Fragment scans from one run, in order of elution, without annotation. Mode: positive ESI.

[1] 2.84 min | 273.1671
| MZ | Height |
| :-: | :-: |
| 126.0086 | 10 |
| 133.0784 | 11 |
| 140.9897 | 16 |
| 154.9439 | 11 |
| 189.1161 | 15 |
| 191.1347 | 10 |
| 198.0931 | 34 |
| 241.1576 | 11 |
| 255.0700 | 48 |
| 273.1707 | 100 |

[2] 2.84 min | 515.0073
| MZ | Height |
| :-: | :-: |
| 104.9920 | 36 |
| 128.9532 | 8 |
| 144.9274 | 3 |
| 186.9953 | 100 |
| 268.9150 | 6 |
| 268.9984 | 47 |
| 350.8377 | 3 |

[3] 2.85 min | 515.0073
| MZ | Height |
| :-: | :-: |
| 269.0497 | 5 |
| 350.9680 | 13 |
| 385.2426 | 4 |
| 427.2194 | 4 |
| 432.3572 | 15 |
| 433.0482 | 100 |
| 455.2675 | 3 |
| 483.2580 | 3 |
| 496.4330 | 4 |
| 497.3657 | 10 |

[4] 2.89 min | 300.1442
| MZ | Height |
| :-: | :-: |
| 85.1174 | 11 |
| 117.8555 | 3 |
| 123.9890 | 4 |
| 139.1147 | 7 |
| 157.0135 | 4 |
| 164.9364 | 6 |
| 180.2137 | 4 |
| 211.9612 | 7 |
| 241.1766 | 62 |
| 283.2172 | 100 |

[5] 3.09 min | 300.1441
| MZ | Height |
| :-: | :-: |
| 168.0200 | 13 |
| 188.0337 | 5 |
| 200.0951 | 6 |
| 207.9383 | 9 |
| 228.0295 | 5 |
| 241.2395 | 8 |
| 259.1319 | 11 |
| 265.2109 | 8 |
| 282.1628 | 34 |
| 283.1618 | 100 |

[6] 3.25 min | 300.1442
| MZ | Height |
| :-: | :-: |
| 99.1081 | 9 |
| 163.1938 | 5 |
| 165.0446 | 10 |
| 209.9348 | 3 |
| 237.0630 | 6 |
| 257.2209 | 4 |
| 265.2805 | 4 |
| 270.2010 | 3 |
| 281.8717 | 26 |
| 283.1279 | 100 |

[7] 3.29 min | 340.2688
| MZ | Height |
| :-: | :-: |
| 85.0842 | 13 |
| 137.0321 | 7 |
| 143.9984 | 9 |
| 161.0880 | 15 |
| 179.0793 | 24 |
| 199.1613 | 7 |
| 280.2785 | 14 |
| 281.1019 | 55 |
| 322.1926 | 30 |
| 323.2526 | 100 |

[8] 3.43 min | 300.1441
| MZ | Height |
| :-: | :-: |
| 86.0695 | 100 |
| 123.1111 | 31 |
| 159.1242 | 7 |
| 166.1171 | 7 |
| 168.1001 | 16 |
| 255.1458 | 9 |
| 265.1477 | 8 |
| 272.1537 | 7 |
| 281.9879 | 41 |
| 283.0271 | 92 |

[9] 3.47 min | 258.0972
| MZ | Height |
| :-: | :-: |
| 85.1218 | 14 |
| 98.9582 | 39 |
| 104.1429 | 11 |
| 128.1029 | 14 |
| 173.1717 | 13 |
| 212.9703 | 20 |
| 216.9279 | 16 |
| 226.1576 | 11 |
| 240.1922 | 64 |
| 241.1157 | 100 |

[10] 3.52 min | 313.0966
| MZ | Height |
| :-: | :-: |
| 225.1387 | 24 |
| 249.7785 | 19 |
| 253.1117 | 17 |
| 255.1154 | 20 |
| 257.3026 | 30 |
| 267.1622 | 24 |
| 271.0634 | 45 |
| 277.1543 | 34 |
| 281.1862 | 24 |
| 295.2350 | 100 |

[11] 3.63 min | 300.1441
| MZ | Height |
| :-: | :-: |
| 123.1199 | 11 |
| 128.0241 | 9 |
| 162.1833 | 10 |
| 222.1526 | 10 |
| 240.7786 | 12 |
| 254.2504 | 13 |
| 264.1382 | 32 |
| 272.0553 | 22 |
| 282.1048 | 95 |
| 283.0963 | 100 |

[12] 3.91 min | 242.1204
| MZ | Height |
| :-: | :-: |
| 96.0881 | 9 |
| 122.8869 | 12 |
| 169.0884 | 7 |
| 182.0697 | 28 |
| 196.0308 | 33 |
| 200.0530 | 8 |
| 201.0307 | 12 |
| 206.2083 | 20 |
| 224.1467 | 100 |
| 224.9953 | 25 |

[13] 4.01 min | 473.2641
| MZ | Height |
| :-: | :-: |
| 119.0856 | 58 |
| 213.1847 | 23 |
| 313.2277 | 25 |
| 325.3684 | 28 |
| 327.1986 | 23 |
| 371.1638 | 87 |
| 409.1767 | 100 |
| 437.3406 | 27 |
| 459.2670 | 25 |
| 465.4919 | 31 |

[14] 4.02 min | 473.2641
| MZ | Height |
| :-: | :-: |
| 374.1230 | 12 |
| 409.2594 | 14 |
| 415.2211 | 13 |
| 417.1330 | 11 |
| 419.2484 | 10 |
| 427.3867 | 11 |
| 429.3500 | 12 |
| 437.3275 | 51 |
| 455.2716 | 100 |
| 473.2702 | 22 |

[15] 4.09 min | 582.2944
| MZ | Height |
| :-: | :-: |
| 98.8666 | 21 |
| 139.0076 | 21 |
| 195.0408 | 40 |
| 394.3589 | 18 |
| 439.1287 | 56 |
| 495.1908 | 100 |

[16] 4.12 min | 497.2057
| MZ | Height |
| :-: | :-: |
| 196.9781 | 11 |
| 301.0450 | 3 |
| 401.1135 | 46 |
| 419.0850 | 100 |
| 439.0571 | 7 |
| 440.0609 | 31 |
| 441.0298 | 18 |
| 447.0450 | 25 |
| 465.0406 | 56 |
| 479.0714 | 27 |

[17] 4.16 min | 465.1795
| MZ | Height |
| :-: | :-: |
| 331.0698 | 2 |
| 387.1003 | 35 |
| 408.2656 | 12 |
| 409.0548 | 100 |
| 433.0803 | 57 |
| 447.2527 | 2 |

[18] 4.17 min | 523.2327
| MZ | Height |
| :-: | :-: |
| 95.9217 | 11 |
| 229.1186 | 13 |
| 275.9525 | 11 |
| 362.8388 | 34 |
| 433.1601 | 15 |
| 442.8079 | 78 |
| 460.8171 | 100 |
| 465.1742 | 15 |
| 467.3058 | 12 |
| 486.7328 | 14 |

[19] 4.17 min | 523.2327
| MZ | Height |
| :-: | :-: |
| 355.2984 | 3 |
| 363.1729 | 8 |
| 403.2691 | 8 |
| 425.0108 | 7 |
| 449.3118 | 4 |
| 463.1449 | 43 |
| 465.1605 | 100 |
| 504.6701 | 14 |
| 505.3188 | 6 |
| 506.1564 | 16 |

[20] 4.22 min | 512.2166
| MZ | Height |
| :-: | :-: |
| 112.0156 | 31 |
| 164.9294 | 25 |
| 182.0577 | 13 |
| 184.0732 | 21 |
| 195.0415 | 22 |
| 212.0682 | 100 |
| 245.0935 | 36 |
| 401.2083 | 80 |
| 431.7868 | 38 |
| 495.1916 | 17 |

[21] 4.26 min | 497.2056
| MZ | Height |
| :-: | :-: |
| 195.0418 | 88 |
| 196.0451 | 43 |
| 197.0573 | 37 |
| 245.0938 | 72 |
| 314.1234 | 29 |
| 370.1858 | 58 |
| 371.1883 | 42 |
| 401.2090 | 40 |
| 440.1317 | 100 |
| 441.1334 | 94 |

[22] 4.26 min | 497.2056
| MZ | Height |
| :-: | :-: |
| 197.0370 | 12 |
| 370.2181 | 9 |
| 401.2065 | 44 |
| 419.1981 | 98 |
| 439.1675 | 25 |
| 440.1281 | 100 |
| 441.1163 | 43 |
| 447.1562 | 23 |
| 465.1344 | 55 |
| 479.1540 | 26 |

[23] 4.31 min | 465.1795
| MZ | Height |
| :-: | :-: |
| 331.0650 | 2 |
| 387.1107 | 34 |
| 408.2551 | 12 |
| 409.0689 | 100 |
| 433.0753 | 50 |

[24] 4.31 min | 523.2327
| MZ | Height |
| :-: | :-: |
| 364.8057 | 3 |
| 407.2942 | 2 |
| 425.0431 | 2 |
| 426.0234 | 4 |
| 463.2405 | 26 |
| 465.1361 | 100 |
| 485.1121 | 3 |
| 504.5218 | 7 |
| 505.3190 | 12 |

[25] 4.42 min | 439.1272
| MZ | Height |
| :-: | :-: |
| 164.9649 | 2 |
| 179.0360 | 3 |
| 195.0124 | 62 |
| 259.1285 | 2 |
| 283.0842 | 7 |
| 313.1061 | 100 |
| 383.0255 | 34 |

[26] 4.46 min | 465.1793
| MZ | Height |
| :-: | :-: |
| 331.1670 | 4 |
| 377.0522 | 3 |
| 387.1251 | 66 |
| 407.0594 | 4 |
| 408.0727 | 19 |
| 409.0658 | 90 |
| 433.0841 | 100 |

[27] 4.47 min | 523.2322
| MZ | Height |
| :-: | :-: |
| 317.1066 | 4 |
| 348.2584 | 3 |
| 461.7043 | 3 |
| 463.1215 | 54 |
| 465.1808 | 100 |
| 479.3412 | 5 |
| 485.1902 | 3 |
| 504.4671 | 7 |
| 505.4928 | 4 |
| 509.3434 | 5 |

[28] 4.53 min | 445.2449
| MZ | Height |
| :-: | :-: |
| 164.9986 | 9 |
| 272.9434 | 12 |
| 277.2723 | 9 |
| 347.0271 | 14 |
| 349.1126 | 16 |
| 385.3823 | 24 |
| 391.2284 | 17 |
| 409.1848 | 21 |
| 427.2025 | 95 |
| 429.0847 | 100 |

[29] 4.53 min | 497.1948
| MZ | Height |
| :-: | :-: |
| 181.0260 | 20 |
| 195.0417 | 57 |
| 196.0450 | 27 |
| 197.0462 | 21 |
| 314.1234 | 23 |
| 370.1857 | 39 |
| 371.1881 | 54 |
| 440.1315 | 63 |
| 441.1333 | 100 |
| 497.1967 | 92 |

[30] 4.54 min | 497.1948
| MZ | Height |
| :-: | :-: |
| 194.9597 | 3 |
| 369.1330 | 3 |
| 370.1296 | 11 |
| 371.1211 | 6 |
| 439.1216 | 21 |
| 440.1069 | 100 |
| 441.0428 | 81 |

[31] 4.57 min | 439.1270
| MZ | Height |
| :-: | :-: |
| 165.0513 | 5 |
| 194.9840 | 100 |
| 259.1509 | 2 |
| 283.0778 | 4 |
| 313.0292 | 88 |
| 382.9888 | 46 |
| 421.2195 | 4 |

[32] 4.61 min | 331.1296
| MZ | Height |
| :-: | :-: |
| 83.0086 | 10 |
| 100.9952 | 4 |
| 174.9816 | 67 |
| 181.0718 | 6 |
| 227.0198 | 9 |
| 231.0055 | 45 |
| 275.0385 | 100 |
| 313.1354 | 4 |

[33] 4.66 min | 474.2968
| MZ | Height |
| :-: | :-: |
| 215.1678 | 5 |
| 376.9431 | 6 |
| 386.3758 | 7 |
| 387.1840 | 100 |
| 437.3210 | 6 |
| 455.3206 | 10 |
| 456.3348 | 17 |
| 457.2660 | 17 |
| 465.8134 | 5 |
| 474.2908 | 5 |

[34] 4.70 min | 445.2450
| MZ | Height |
| :-: | :-: |
| 123.0664 | 30 |
| 147.0163 | 24 |
| 196.0190 | 26 |
| 313.3016 | 18 |
| 385.2143 | 23 |
| 409.2877 | 34 |
| 410.1151 | 16 |
| 427.2094 | 100 |
| 429.1578 | 77 |
| 436.7650 | 29 |

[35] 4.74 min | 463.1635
| MZ | Height |
| :-: | :-: |
| 189.0887 | 2 |
| 245.1088 | 2 |
| 253.0573 | 5 |
| 274.9996 | 23 |
| 351.0212 | 13 |
| 407.0551 | 100 |
| 445.2406 | 4 |

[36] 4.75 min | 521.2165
| MZ | Height |
| :-: | :-: |
| 264.2725 | 16 |
| 279.3293 | 11 |
| 303.1819 | 12 |
| 329.2694 | 11 |
| 347.2990 | 65 |
| 460.9676 | 15 |
| 485.2251 | 16 |
| 502.4506 | 83 |
| 503.4756 | 100 |
| 504.3034 | 25 |

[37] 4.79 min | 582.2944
| MZ | Height |
| :-: | :-: |
| 120.9663 | 17 |
| 140.8184 | 16 |
| 222.0136 | 100 |
| 230.7611 | 16 |
| 386.3343 | 17 |
| 387.7399 | 18 |
| 439.1298 | 23 |
| 449.3304 | 16 |
| 495.1898 | 45 |
| 548.5100 | 20 |

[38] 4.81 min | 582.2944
| MZ | Height |
| :-: | :-: |
| 222.1707 | 8 |
| 462.0979 | 6 |
| 484.2992 | 3 |
| 485.1378 | 8 |
| 495.1632 | 100 |
| 506.3179 | 3 |
| 509.2021 | 4 |
| 546.8794 | 3 |
| 564.3315 | 10 |
| 565.1917 | 14 |

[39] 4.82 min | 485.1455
| MZ | Height |
| :-: | :-: |
| 175.0313 | 3 |
| 233.1077 | 4 |
| 291.0887 | 3 |
| 465.7812 | 2 |
| 467.2099 | 100 |
| 468.2397 | 48 |
| 476.7083 | 3 |

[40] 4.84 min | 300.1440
| MZ | Height |
| :-: | :-: |
| 128.9927 | 12 |
| 212.2517 | 12 |
| 214.7961 | 9 |
| 240.1126 | 34 |
| 255.3161 | 14 |
| 259.0628 | 9 |
| 264.1960 | 15 |
| 265.2776 | 9 |
| 282.3353 | 50 |
| 283.1327 | 100 |

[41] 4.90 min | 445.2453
| MZ | Height |
| :-: | :-: |
| 145.1042 | 11 |
| 284.8692 | 30 |
| 300.1447 | 15 |
| 319.2108 | 9 |
| 341.0177 | 8 |
| 343.1306 | 18 |
| 359.0290 | 7 |
| 364.8363 | 18 |
| 427.3202 | 9 |
| 445.2440 | 100 |

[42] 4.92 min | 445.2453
| MZ | Height |
| :-: | :-: |
| 271.3082 | 8 |
| 357.2856 | 12 |
| 382.1772 | 12 |
| 385.1672 | 18 |
| 387.1225 | 6 |
| 399.4367 | 11 |
| 409.2823 | 29 |
| 427.2839 | 100 |
| 428.4383 | 11 |
| 429.0772 | 77 |

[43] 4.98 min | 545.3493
| MZ | Height |
| :-: | :-: |
| 413.3144 | 11 |
| 423.4000 | 10 |
| 445.3290 | 14 |
| 447.0636 | 22 |
| 469.4079 | 13 |
| 485.1960 | 28 |
| 487.2943 | 14 |
| 513.5054 | 26 |
| 527.2167 | 100 |
| 545.3475 | 29 |

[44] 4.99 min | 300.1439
| MZ | Height |
| :-: | :-: |
| 114.0468 | 16 |
| 138.9280 | 22 |
| 140.0581 | 14 |
| 164.9244 | 19 |
| 194.0897 | 22 |
| 240.0625 | 31 |
| 244.1280 | 21 |
| 258.9198 | 17 |
| 282.2441 | 100 |
| 283.1797 | 56 |

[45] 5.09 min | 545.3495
| MZ | Height |
| :-: | :-: |
| 371.3225 | 22 |
| 415.2542 | 34 |
| 471.2184 | 39 |
| 485.1065 | 41 |
| 486.8967 | 26 |
| 501.2904 | 47 |
| 509.2599 | 43 |
| 510.8393 | 35 |
| 513.5461 | 24 |
| 527.2513 | 100 |

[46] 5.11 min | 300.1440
| MZ | Height |
| :-: | :-: |
| 90.0713 | 21 |
| 168.1197 | 11 |
| 176.1108 | 22 |
| 198.0007 | 13 |
| 244.0987 | 68 |
| 265.2377 | 16 |
| 272.1112 | 30 |
| 282.1713 | 72 |
| 283.2044 | 100 |
| 284.1078 | 13 |

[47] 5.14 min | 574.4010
| MZ | Height |
| :-: | :-: |
| 184.0735 | 80 |
| 213.9861 | 43 |
| 375.1648 | 32 |
| 413.7761 | 69 |
| 465.4960 | 32 |
| 471.4674 | 39 |
| 477.5852 | 35 |
| 485.1996 | 69 |
| 493.7416 | 100 |
| 497.9551 | 32 |

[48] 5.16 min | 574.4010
| MZ | Height |
| :-: | :-: |
| 485.2907 | 30 |
| 487.2988 | 25 |
| 488.9539 | 20 |
| 517.2555 | 23 |
| 538.6843 | 20 |
| 555.4123 | 42 |
| 556.3242 | 100 |
| 557.2896 | 62 |
| 564.8181 | 22 |
| 565.4432 | 40 |

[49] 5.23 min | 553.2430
| MZ | Height |
| :-: | :-: |
| 192.0303 | 17 |
| 327.1631 | 13 |
| 482.2342 | 14 |
| 493.0432 | 44 |
| 493.9221 | 13 |
| 495.0629 | 75 |
| 517.2406 | 40 |
| 521.3107 | 12 |
| 534.3446 | 13 |
| 535.2712 | 100 |

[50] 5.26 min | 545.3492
| MZ | Height |
| :-: | :-: |
| 267.1476 | 33 |
| 322.3000 | 32 |
| 453.3816 | 33 |
| 469.2610 | 51 |
| 485.2001 | 100 |
| 487.1403 | 42 |
| 526.7670 | 76 |
| 527.3726 | 92 |
| 528.3384 | 67 |
| 536.4604 | 76 |

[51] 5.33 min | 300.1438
| MZ | Height |
| :-: | :-: |
| 98.0054 | 18 |
| 168.0283 | 16 |
| 240.1145 | 13 |
| 254.1751 | 16 |
| 264.1393 | 22 |
| 265.1170 | 10 |
| 267.1794 | 12 |
| 282.2342 | 56 |
| 283.1649 | 100 |
| 283.9642 | 30 |

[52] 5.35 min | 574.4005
| MZ | Height |
| :-: | :-: |
| 399.2657 | 17 |
| 485.1559 | 32 |
| 487.2822 | 15 |
| 488.6757 | 14 |
| 516.4295 | 17 |
| 539.2711 | 17 |
| 541.3938 | 19 |
| 555.5546 | 57 |
| 556.4309 | 76 |
| 557.3439 | 100 |

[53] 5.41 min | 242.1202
| MZ | Height |
| :-: | :-: |
| 130.1485 | 12 |
| 154.1170 | 7 |
| 168.2081 | 7 |
| 182.0376 | 29 |
| 183.1666 | 8 |
| 196.1678 | 19 |
| 198.0585 | 10 |
| 200.2074 | 11 |
| 224.0820 | 100 |
| 225.0754 | 21 |

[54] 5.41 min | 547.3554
| MZ | Height |
| :-: | :-: |
| 133.0857 | 10 |
| 252.9164 | 8 |
| 284.8696 | 100 |
| 306.8520 | 41 |
| 386.8164 | 27 |
| 448.7888 | 11 |
| 466.7781 | 16 |
| 467.1204 | 10 |
| 484.8305 | 9 |
| 515.3773 | 9 |

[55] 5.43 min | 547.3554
| MZ | Height |
| :-: | :-: |
| 284.8810 | 11 |
| 448.9610 | 26 |
| 473.3007 | 10 |
| 485.1997 | 10 |
| 487.3222 | 44 |
| 489.5463 | 9 |
| 511.6543 | 14 |
| 515.3601 | 11 |
| 529.2704 | 100 |
| 530.3432 | 60 |

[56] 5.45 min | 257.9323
| MZ | Height |
| :-: | :-: |
| 171.1428 | 17 |
| 196.1347 | 20 |
| 197.9667 | 20 |
| 199.2030 | 19 |
| 211.9969 | 15 |
| 213.0653 | 21 |
| 215.2169 | 29 |
| 239.2105 | 36 |
| 240.2775 | 97 |
| 241.1431 | 100 |

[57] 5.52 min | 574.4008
| MZ | Height |
| :-: | :-: |
| 184.0744 | 100 |
| 213.9838 | 56 |
| 340.8768 | 40 |
| 375.1684 | 44 |
| 400.2055 | 39 |
| 431.2270 | 55 |
| 438.1177 | 38 |
| 485.2055 | 70 |
| 493.7404 | 53 |
| 544.3585 | 41 |

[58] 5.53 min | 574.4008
| MZ | Height |
| :-: | :-: |
| 485.1770 | 67 |
| 486.2219 | 25 |
| 489.3477 | 18 |
| 537.4381 | 13 |
| 538.4933 | 19 |
| 541.1820 | 11 |
| 555.4553 | 42 |
| 556.4314 | 100 |
| 557.1837 | 68 |
| 565.8837 | 11 |

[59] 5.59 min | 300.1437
| MZ | Height |
| :-: | :-: |
| 132.1094 | 19 |
| 168.1933 | 12 |
| 240.1701 | 13 |
| 240.9050 | 11 |
| 254.2700 | 8 |
| 255.2614 | 11 |
| 264.3026 | 9 |
| 268.1959 | 15 |
| 282.0764 | 68 |
| 283.1160 | 100 |

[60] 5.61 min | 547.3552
| MZ | Height |
| :-: | :-: |
| 195.1433 | 8 |
| 284.8062 | 10 |
| 417.2555 | 9 |
| 449.0750 | 19 |
| 461.5478 | 9 |
| 487.3425 | 25 |
| 501.5231 | 9 |
| 529.3369 | 100 |
| 530.3595 | 69 |
| 538.5710 | 23 |

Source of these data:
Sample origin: Homo sapiens
Mass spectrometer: LTQ Velos ETD
This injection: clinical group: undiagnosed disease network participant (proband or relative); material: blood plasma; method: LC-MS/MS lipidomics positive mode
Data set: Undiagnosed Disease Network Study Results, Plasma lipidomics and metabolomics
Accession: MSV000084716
